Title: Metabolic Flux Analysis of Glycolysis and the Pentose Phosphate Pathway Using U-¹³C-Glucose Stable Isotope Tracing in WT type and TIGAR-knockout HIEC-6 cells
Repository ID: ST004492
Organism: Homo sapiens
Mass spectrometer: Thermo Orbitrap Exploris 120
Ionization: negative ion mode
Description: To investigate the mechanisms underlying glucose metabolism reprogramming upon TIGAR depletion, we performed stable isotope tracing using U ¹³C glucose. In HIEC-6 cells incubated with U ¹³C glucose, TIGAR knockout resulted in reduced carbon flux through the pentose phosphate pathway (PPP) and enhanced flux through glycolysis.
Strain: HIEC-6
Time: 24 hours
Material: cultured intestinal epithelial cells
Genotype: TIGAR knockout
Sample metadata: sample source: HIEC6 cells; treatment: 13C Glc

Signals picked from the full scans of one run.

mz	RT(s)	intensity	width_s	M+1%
128.035	320	2.5e7	2	9
102.056	320	1.6e7	2	-
150.059	320	1.5e7	2	-
149.056	320	1.2e7	2	3
130.042	320	1.2e7	2	-
151.063	320	7.4e6	1	2
132.049	320	4.0e6	2	-
104.063	320	3.2e6	2	-
131.045	320	3.1e6	2	-
105.066	320	3.0e6	2	-
100.934	320	2.9e7	2	-
245.971	320	9.1e6	3	8
165.960	320	7.5e6	2	-
103.059	320	6.8e6	1	-
186.981	320	5.1e6	3	-
247.978	320	4.5e6	3	24
115.921	320	4.5e6	3	-
227.961	320	3.7e6	3	7
187.984	320	3.6e6	3	-
167.967	320	3.3e6	2	-
101.934	320	3.3e6	2	6
102.949	320	3.2e6	3	-
184.971	320	3.2e6	3	-
99.926	320	3.1e6	2	7
139.981	320	2.6e6	3	-
317.088	320	2.2e6	2	-
202.079	320	2.2e6	3	14
149.056	320	8.2e6	1	5
273.038	320	6.1e6	2	8
116.929	321	7.8e6	1	-
132.030	322	3.4e6	3	-
116.929	322	1.1e7	1	-
194.906	322	1.9e7	2	0
134.895	323	3.9e6	2	-
116.929	323	1.2e7	1	-
194.906	324	1.9e7	11	0
116.929	324	1.3e7	2	-
195.906	324	3.2e6	12	-
134.895	329	4.1e6	2	-
134.895	330	4.6e6	2	-
